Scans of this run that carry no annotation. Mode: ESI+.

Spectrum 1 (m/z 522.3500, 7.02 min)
104.1070: 47
105.1102: 15
125.0000: 2
184.0737: 100
185.0773: 38
186.0780: 26
461.2035: 5
468.3945: 2
504.3365: 13
522.3467: 27

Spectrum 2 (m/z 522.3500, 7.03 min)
184.0888: 14
185.0936: 6
186.1099: 5
461.2557: 4
486.4863: 3
502.4225: 3
503.4430: 5
504.4196: 100
505.2986: 2

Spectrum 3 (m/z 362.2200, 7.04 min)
99.0728: 19
101.0784: 9
109.0050: 3
113.0937: 22
123.1593: 12
125.1384: 3
141.1544: 5
151.1851: 4
153.1402: 3
157.1784: 13
161.1359: 4
169.1982: 3
177.2072: 5
191.0992: 4
199.1798: 5
231.1664: 5
232.2009: 9
237.2396: 3
270.2859: 5
295.2365: 5
302.2386: 7
307.1797: 7
320.2244: 4
327.3038: 7
334.3216: 4
343.2297: 7
344.3983: 42
345.2141: 100

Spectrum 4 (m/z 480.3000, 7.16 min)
337.3161: 7
338.3438: 9
339.3157: 19
419.3751: 3
420.3489: 2
460.3904: 5
461.4168: 25
462.3574: 100
463.2923: 6

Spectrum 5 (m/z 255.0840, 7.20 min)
109.0939: 3
123.1017: 7
125.0859: 4
137.1681: 5
139.1115: 4
149.1379: 3
167.0119: 12
171.1862: 4
177.0873: 5
181.1418: 7
191.2457: 6
193.1981: 2
195.1628: 51
197.1760: 6
199.1810: 4
209.1112: 19
213.1022: 11
219.1245: 19
223.1339: 3
227.2675: 5
237.1644: 100
238.2769: 4

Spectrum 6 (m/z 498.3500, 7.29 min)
104.1070: 4
184.0736: 100
185.0772: 43
186.0779: 31
480.3341: 3
498.3456: 5

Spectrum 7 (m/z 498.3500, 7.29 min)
184.0492: 87
185.0413: 34
186.0649: 21
478.3209: 5
479.3740: 47
480.3357: 100
481.4588: 2

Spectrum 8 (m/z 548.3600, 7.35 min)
184.0941: 27
185.0635: 9
186.0646: 4
528.3943: 4
529.3990: 80
530.3813: 100

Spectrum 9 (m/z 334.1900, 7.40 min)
97.1005: 22
99.1090: 19
101.0604: 33
111.0686: 12
113.1444: 23
115.0218: 19
123.1480: 13
127.0295: 8
131.0832: 7
137.1214: 10
141.1347: 7
149.0770: 13
155.1037: 8
157.1581: 21
165.1753: 7
167.1135: 12
169.1217: 17
171.0559: 37
215.1889: 11
257.2389: 10
260.2971: 6
267.9048: 10
274.1966: 10
298.2425: 13
299.2083: 18
306.2761: 9
316.2010: 58
317.2012: 100

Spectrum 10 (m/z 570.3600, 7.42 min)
184.0871: 16
371.2271: 6
510.3174: 10
511.3844: 4
535.4479: 4
552.3644: 100
553.4482: 60

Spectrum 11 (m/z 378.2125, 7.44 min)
85.0690: 12
97.1015: 30
99.1151: 72
101.1016: 23
109.1222: 16
111.0864: 30
113.1419: 40
115.0517: 67
121.1331: 10
123.1472: 32
124.1237: 13
139.1335: 14
141.0712: 25
142.1631: 14
143.1455: 12
157.0158: 50
171.2092: 10
231.2523: 14
248.2230: 47
311.1205: 20
318.1238: 24
322.0486: 12
333.2784: 9
342.3836: 16
343.2014: 22
359.3127: 13
360.2483: 100
361.2162: 92

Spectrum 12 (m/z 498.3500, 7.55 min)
104.1069: 41
105.1101: 13
124.9998: 2
184.0736: 100
185.0771: 35
186.0779: 23
315.2800: 2
479.3343: 3
480.3356: 7
498.3465: 13

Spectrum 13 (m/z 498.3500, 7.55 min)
104.0867: 8
105.1175: 3
184.0800: 26
185.0548: 8
186.0850: 2
479.3264: 100
480.3151: 36

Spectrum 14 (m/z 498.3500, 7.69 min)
104.1070: 42
105.1102: 15
124.9999: 3
184.0736: 100
185.0773: 37
186.0780: 28
314.2777: 2
315.2803: 2
480.3351: 8
498.3465: 17

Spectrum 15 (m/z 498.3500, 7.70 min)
104.1120: 8
105.1113: 4
184.1084: 27
185.0941: 9
186.0640: 6
478.4162: 5
479.4269: 72
480.3771: 100
481.0082: 2

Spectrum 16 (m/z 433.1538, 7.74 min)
123.1243: 1
147.1628: 1
159.1066: 1
193.1497: 1
215.1709: 3
222.9767: 3
245.0258: 3
271.2151: 4
279.0737: 9
302.2858: 1
321.0182: 8
322.9206: 1
335.1046: 26
335.7602: 1
373.3031: 1
375.3038: 1
377.0602: 39
377.9957: 2
387.4270: 2
397.3828: 2
405.2653: 1
414.3864: 2
415.3105: 18
416.1919: 5
424.9071: 1
433.1590: 100

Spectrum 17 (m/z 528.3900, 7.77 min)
104.1069: 41
184.0736: 100
345.3269: 2
510.3835: 10
528.3937: 36

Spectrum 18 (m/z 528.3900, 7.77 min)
184.0693: 29
510.4360: 100
511.4772: 3

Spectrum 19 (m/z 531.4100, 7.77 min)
104.1069: 50
105.1102: 15
184.0736: 100
185.0773: 36
186.0779: 24
512.3938: 3
513.3955: 18
531.4054: 73

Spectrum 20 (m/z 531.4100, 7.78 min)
184.0368: 34
185.0425: 13
186.0777: 5
511.4988: 6
512.4415: 99
513.3766: 100
514.0084: 3

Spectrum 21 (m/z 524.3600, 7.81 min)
184.0697: 26
185.1014: 9
186.0569: 6
504.4216: 4
505.4512: 50
506.4040: 100
507.0793: 3

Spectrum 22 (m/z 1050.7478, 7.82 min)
104.1071: 58
125.0001: 3
184.0738: 100
185.0773: 3
258.1109: 3
504.3461: 9
511.3898: 10
522.3569: 49
523.3596: 8
529.4001: 49
530.4035: 7

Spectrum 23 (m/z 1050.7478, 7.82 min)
504.4167: 15
511.4390: 16
522.4138: 100
523.3990: 2
528.6721: 6
529.4529: 97
530.1149: 2
536.4066: 8
543.4530: 7
625.5277: 42
631.6146: 2
632.5856: 45
991.8244: 2

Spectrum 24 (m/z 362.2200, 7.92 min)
99.0650: 17
101.1223: 10
112.9972: 12
115.1510: 10
123.1666: 9
131.1332: 5
139.1117: 4
153.1979: 3
157.0782: 19
171.1285: 5
215.1777: 5
232.2257: 7
243.2037: 4
260.2633: 5
263.1799: 2
264.3045: 2
280.9747: 3
285.0676: 5
287.2306: 4
288.2925: 3
302.1228: 5
311.2729: 4
320.2014: 3
326.3765: 3
327.2824: 7
334.3208: 3
344.4178: 37
345.1948: 100

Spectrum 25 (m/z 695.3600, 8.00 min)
184.1200: 7
307.2382: 8
363.3091: 7
379.3405: 9
381.1235: 9
393.3558: 7
409.2619: 7
423.3438: 9
429.4237: 8
451.2500: 8
453.5141: 10
481.4190: 7
507.3902: 11
523.2750: 10
547.3946: 8
565.5289: 21
579.5417: 8
607.3530: 17
619.4849: 9
621.5261: 9
635.4413: 28
637.5214: 30
638.9285: 8
663.6378: 11
677.4581: 40
678.2483: 100
686.3639: 13
687.0346: 32

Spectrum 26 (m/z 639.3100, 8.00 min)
337.0238: 4
338.0265: 3
339.0296: 2
393.0858: 5
394.0901: 11
395.0920: 10
470.1237: 3
471.1235: 4
525.1747: 2
526.1843: 15
527.1870: 36
582.2460: 21
583.2496: 100
639.3140: 11

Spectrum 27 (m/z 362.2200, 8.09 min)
101.0845: 11
109.1297: 6
111.1226: 8
115.1219: 10
123.0609: 11
133.0987: 4
137.0987: 2
157.1381: 13
170.9952: 2
180.9918: 4
215.1760: 4
223.2570: 6
232.1936: 4
235.2269: 3
267.1980: 2
287.3301: 4
295.3424: 4
299.3441: 3
302.3665: 9
303.2103: 3
311.2504: 3
315.2237: 3
316.3791: 3
326.2916: 5
327.2198: 14
343.3120: 9
344.3008: 32
345.2151: 100

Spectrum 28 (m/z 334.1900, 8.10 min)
101.1216: 48
111.1232: 15
113.1275: 22
115.1537: 21
123.1451: 15
125.1109: 10
131.0724: 11
139.1386: 7
149.0114: 24
151.1183: 8
155.2018: 6
157.1568: 17
167.1253: 13
169.1513: 31
171.1439: 30
181.1886: 6
187.0932: 8
204.2286: 8
215.2492: 18
222.2764: 7
271.2244: 11
272.2505: 9
274.2729: 19
288.1728: 8
289.2350: 7
299.2403: 24
316.1616: 73
317.2151: 100

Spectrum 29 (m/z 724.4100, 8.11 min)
184.1854: 9
216.1711: 12
298.2743: 9
375.7394: 9
432.7758: 16
467.3599: 8
476.2432: 28
499.3628: 7
517.3737: 66
533.3957: 27
574.3813: 100
581.3542: 4
594.4369: 6
603.4050: 5
617.9246: 78
621.4402: 6
636.4659: 5
658.9687: 8
664.4597: 9
665.5306: 6
666.4574: 6
674.9081: 35
688.4054: 5
689.4926: 11
699.5396: 5
706.3909: 31
707.5025: 29
716.1077: 14

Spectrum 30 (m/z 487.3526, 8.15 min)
346.3614: 24
426.2495: 3
469.3376: 100
470.1082: 3

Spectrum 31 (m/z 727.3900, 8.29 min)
93.9220: 3
117.1511: 2
123.0416: 6
129.0415: 3
137.0604: 3
181.0866: 3
353.1718: 3
369.1826: 12
471.2654: 3
553.5456: 3
557.2061: 6
613.2700: 36
669.3312: 100
727.3856: 29

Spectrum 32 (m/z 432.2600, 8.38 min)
99.1262: 4
113.1360: 4
125.1444: 3
127.1447: 3
153.0070: 3
157.0963: 3
166.1334: 2
171.1748: 4
302.2808: 5
319.1617: 2
355.2853: 3
369.2556: 2
379.3163: 2
381.3024: 5
387.2985: 4
397.2204: 10
403.4249: 7
404.3926: 7
413.4666: 10
415.2823: 100

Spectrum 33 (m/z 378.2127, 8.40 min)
95.0859: 3
97.0647: 5
99.0438: 6
101.0599: 4
115.0757: 5
122.8784: 2
123.0796: 4
131.0703: 3
141.0909: 3
142.0988: 4
221.8607: 2
227.1129: 2
252.0309: 2
318.2103: 14
319.1945: 100
337.2068: 7
360.2881: 3

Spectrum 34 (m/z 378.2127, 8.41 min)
99.0945: 10
109.0995: 2
111.0924: 8
113.0921: 6
115.1267: 8
123.1481: 5
141.1297: 3
157.0941: 8
171.1869: 2
231.1879: 2
248.2392: 4
318.2473: 4
319.2302: 100
320.2966: 5
342.3764: 3
343.3871: 3
360.1918: 21
361.2950: 16

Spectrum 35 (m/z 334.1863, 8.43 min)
97.0882: 44
99.0940: 27
101.1106: 23
111.1364: 12
113.1012: 24
115.0903: 19
131.1212: 5
145.1893: 7
149.1380: 16
155.1443: 10
157.1610: 13
164.1983: 7
167.1284: 25
169.2116: 31
171.1642: 20
189.2221: 8
204.1931: 10
206.2561: 5
215.1533: 11
241.2986: 7
243.2951: 6
274.3129: 15
288.2378: 10
289.2552: 11
298.1977: 9
299.2615: 23
316.2438: 68
317.2061: 100

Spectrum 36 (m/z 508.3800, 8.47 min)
104.0837: 22
123.1220: 1
125.0669: 1
169.1447: 1
184.1117: 2
235.0616: 1
240.1388: 1
307.3070: 1
317.2110: 1
377.2651: 1
378.2867: 2
387.0073: 1
394.2237: 1
419.4126: 1
420.3519: 1
431.3411: 1
445.3626: 1
447.3312: 1
448.3774: 2
449.3863: 3
450.3146: 1
471.7903: 1
472.5252: 1
473.2997: 1
489.4682: 5
490.3857: 10
491.3462: 4
508.3803: 100

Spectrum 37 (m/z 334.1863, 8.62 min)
97.0273: 23
99.0041: 20
101.0796: 23
109.1236: 11
111.0657: 10
113.1017: 17
123.0954: 13
127.0701: 6
131.1000: 8
141.1560: 11
149.0753: 11
151.1521: 8
157.1152: 14
167.1220: 15
169.1201: 15
171.1960: 19
183.1945: 8
204.0844: 15
213.0944: 6
215.1997: 15
245.2749: 9
274.2021: 16
276.2543: 6
288.3178: 6
290.1326: 6
299.2050: 27
316.2099: 67
317.1853: 100

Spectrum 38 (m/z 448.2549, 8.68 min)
85.0852: 8
99.1190: 20
109.0888: 9
111.0170: 8
113.1135: 12
115.1329: 16
125.1423: 6
139.1305: 7
157.1203: 12
169.2094: 20
187.1703: 7
204.1689: 8
243.1550: 6
289.3494: 16
290.2207: 23
318.2105: 25
371.3505: 12
381.3467: 6
388.2259: 6
402.7184: 5
403.3676: 7
412.3127: 11
413.2288: 34
429.3920: 24
430.4089: 52
431.2495: 100
432.1681: 7
439.2150: 6

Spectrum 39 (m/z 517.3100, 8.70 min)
94.9417: 17
115.0732: 19
116.1493: 15
123.0418: 44
123.1170: 18
137.0578: 34
139.1679: 16
155.1040: 23
181.0843: 37
183.0621: 28
193.1189: 19
195.0992: 37
197.0790: 21
237.1459: 100
252.1343: 15
253.1413: 22
255.1193: 43
296.6934: 15
301.7074: 17
303.2326: 24
326.7306: 17
337.7267: 21
387.2160: 17
414.7127: 19
457.8126: 19
458.2743: 56
499.3775: 27

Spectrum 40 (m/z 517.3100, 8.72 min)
195.1351: 6
237.1768: 20
255.1909: 9
267.2160: 8
271.1796: 6
301.2291: 8
303.3730: 6
311.2132: 7
325.1994: 7
326.9861: 7
329.2610: 9
377.2773: 5
385.2328: 12
387.1568: 27
429.2762: 16
441.3244: 10
443.3536: 10
445.3296: 6
457.3335: 24
458.3249: 7
459.3137: 20
471.3738: 7
473.3501: 11
481.4698: 22
482.3282: 11
498.4366: 8
499.3836: 100
500.3371: 42

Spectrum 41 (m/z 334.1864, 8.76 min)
97.0327: 35
99.0612: 30
109.1061: 15
111.1255: 22
113.1286: 32
115.0744: 38
123.1313: 17
131.1226: 8
141.0761: 16
149.1210: 18
155.2007: 16
157.0636: 28
167.1606: 18
169.0638: 27
171.1380: 44
185.1687: 6
187.2105: 8
204.2341: 12
215.1158: 9
257.2181: 8
259.2469: 6
266.9050: 6
274.2298: 8
288.3116: 8
289.1440: 7
299.2401: 20
316.3356: 64
317.2595: 100

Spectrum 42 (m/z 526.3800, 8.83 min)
184.0315: 81
185.0577: 32
186.0472: 18
506.4183: 3
507.3986: 34
508.3885: 100
509.3513: 7

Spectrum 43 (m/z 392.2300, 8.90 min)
95.0654: 9
97.0228: 21
99.0401: 18
101.0424: 7
109.1160: 11
111.0464: 10
113.0986: 21
115.0805: 13
123.1371: 7
125.1356: 7
127.1400: 8
149.1157: 19
157.1249: 26
167.1991: 9
262.1013: 11
279.1729: 14
280.1422: 17
321.2699: 8
329.1009: 12
332.1646: 8
333.1648: 10
341.2102: 10
346.3889: 7
356.1620: 10
357.1749: 35
373.3469: 15
374.3108: 73
375.1878: 100

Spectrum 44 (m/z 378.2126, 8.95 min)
79.0106: 8
85.0349: 16
95.0080: 12
97.1334: 35
99.0643: 54
101.0822: 22
111.0938: 41
113.0422: 25
115.0680: 34
123.1134: 31
129.0558: 8
137.1392: 11
139.1514: 9
141.0930: 22
157.0616: 63
159.1366: 13
169.1324: 10
195.1731: 12
231.1537: 10
248.2373: 39
274.1757: 7
290.3145: 10
318.2736: 22
333.9756: 9
342.1645: 9
359.3479: 19
360.2946: 100
361.1348: 77

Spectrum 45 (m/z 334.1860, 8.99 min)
97.0617: 33
99.1274: 15
101.0591: 44
109.1492: 20
111.0258: 9
113.1136: 22
115.0947: 31
123.0878: 9
125.1394: 10
130.9307: 14
139.0030: 11
141.1309: 12
149.0848: 15
157.0620: 21
167.1003: 25
169.1437: 20
171.0874: 28
187.2371: 11
191.2160: 9
204.2238: 13
205.2124: 11
243.1108: 10
257.1181: 10
274.2250: 13
298.2229: 18
299.1083: 20
316.2116: 60
317.2032: 100

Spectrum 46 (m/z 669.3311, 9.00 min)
123.0417: 3
181.0262: 17
189.0311: 3
227.0477: 3
245.0939: 7
283.1098: 11
313.1202: 28
339.1725: 3
353.1880: 3
369.1829: 100
383.1998: 4
501.1450: 4
557.2070: 56
613.2694: 97
669.3300: 45

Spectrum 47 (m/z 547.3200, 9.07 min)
104.1069: 72
105.1102: 8
146.9820: 10
341.3044: 4
342.3099: 3
487.2797: 100
488.2835: 94

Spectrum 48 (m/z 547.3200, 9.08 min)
417.1807: 6
433.2980: 3
459.4035: 3
473.3269: 2
487.3144: 100
488.3474: 62
489.3428: 3
501.3129: 3
511.4560: 3
528.4830: 4
529.4637: 32
530.4048: 11

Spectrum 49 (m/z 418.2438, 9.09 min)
123.1651: 4
151.1539: 3
219.1830: 3
227.2429: 3
235.2694: 3
263.1936: 2
275.2359: 4
279.2007: 3
289.2993: 4
291.2261: 3
293.2985: 4
303.2402: 3
305.2755: 3
319.2332: 4
331.2903: 6
342.2460: 3
345.1795: 6
359.2170: 17
361.2086: 6
363.1970: 13
373.3608: 5
375.3519: 7
377.2765: 4
383.3077: 9
384.3087: 3
391.4672: 3
401.3167: 100
402.3439: 21

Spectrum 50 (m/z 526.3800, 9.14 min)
184.0567: 30
185.0635: 10
186.0625: 4
506.5757: 4
507.4232: 100
508.3727: 71
526.3779: 5

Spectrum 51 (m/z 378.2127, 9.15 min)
97.0797: 30
99.0639: 54
101.1272: 22
111.0869: 20
113.1459: 39
115.1300: 40
125.1625: 6
141.1328: 7
153.1503: 6
155.0919: 9
156.2038: 7
157.1515: 31
158.9869: 8
171.0510: 10
181.1451: 6
203.1090: 6
231.0811: 7
248.2686: 25
287.2277: 6
301.3708: 10
318.3278: 18
327.3076: 7
332.3759: 13
342.2737: 8
343.1966: 13
360.1885: 100
361.1280: 57
369.8997: 11

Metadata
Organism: Homo sapiens
MS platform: LTQ Velos ETD
Clinical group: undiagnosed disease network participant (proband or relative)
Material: blood plasma
Method: LC-MS/MS lipidomics positive mode
Dataset: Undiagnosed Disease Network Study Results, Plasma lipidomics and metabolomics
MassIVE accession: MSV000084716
